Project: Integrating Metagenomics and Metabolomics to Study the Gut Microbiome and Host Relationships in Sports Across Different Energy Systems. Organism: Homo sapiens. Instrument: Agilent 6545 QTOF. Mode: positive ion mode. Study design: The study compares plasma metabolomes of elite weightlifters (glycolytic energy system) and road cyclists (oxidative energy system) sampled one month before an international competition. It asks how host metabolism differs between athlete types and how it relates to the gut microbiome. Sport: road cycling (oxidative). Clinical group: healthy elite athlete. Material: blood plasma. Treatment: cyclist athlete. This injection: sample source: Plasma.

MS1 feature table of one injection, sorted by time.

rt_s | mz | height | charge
520 | 882.053 | 6.0e3 | -
520 | 980.002 | 5.3e3 | 2
520 | 633.256 | 4.0e3 | -
520 | 869.146 | 3.6e3 | -
520 | 1086.734 | 3.5e3 | -
520 | 869.248 | 3.5e3 | -
520 | 966.160 | 3.3e3 | -
520 | 416.215 | 2.8e3 | -
520 | 1088.929 | 2.4e3 | 2
520 | 1089.053 | 2.4e3 | -
520 | 1000.389 | 2.4e3 | -
520 | 965.771 | 2.2e3 | -
520 | 985.384 | 1.8e3 | 3
520 | 1087.015 | 1.6e3 | -
520 | 1088.806 | 1.6e3 | 2
520 | 971.378 | 1.4e3 | -
520 | 963.609 | 1.4e3 | -
520 | 981.936 | 1.3e3 | -
520 | 971.747 | 1.2e3 | -
520 | 983.881 | 1.2e3 | 2
520 | 978.059 | 1.1e3 | -
521 | 965.273 | 6.9e3 | 3
521 | 1086.102 | 5.9e3 | 2
521 | 81.938 | 4.5e3 | -
521 | 882.153 | 4.5e3 | -
521 | 979.782 | 4.5e3 | 3
521 | 1092.796 | 3.3e3 | -
521 | 1085.555 | 3.0e3 | -
521 | 869.046 | 2.6e3 | -
521 | 881.653 | 2.6e3 | -
521 | 965.883 | 2.0e3 | -
521 | 971.610 | 1.8e3 | 3
521 | 1050.163 | 1.7e3 | -
521 | 1014.642 | 1.7e3 | -
521 | 868.845 | 1.7e3 | 2
521 | 1083.931 | 1.6e3 | -
521 | 1000.505 | 1.6e3 | -
521 | 1092.672 | 1.6e3 | -
521 | 1083.802 | 1.4e3 | -
521 | 1050.284 | 1.4e3 | -
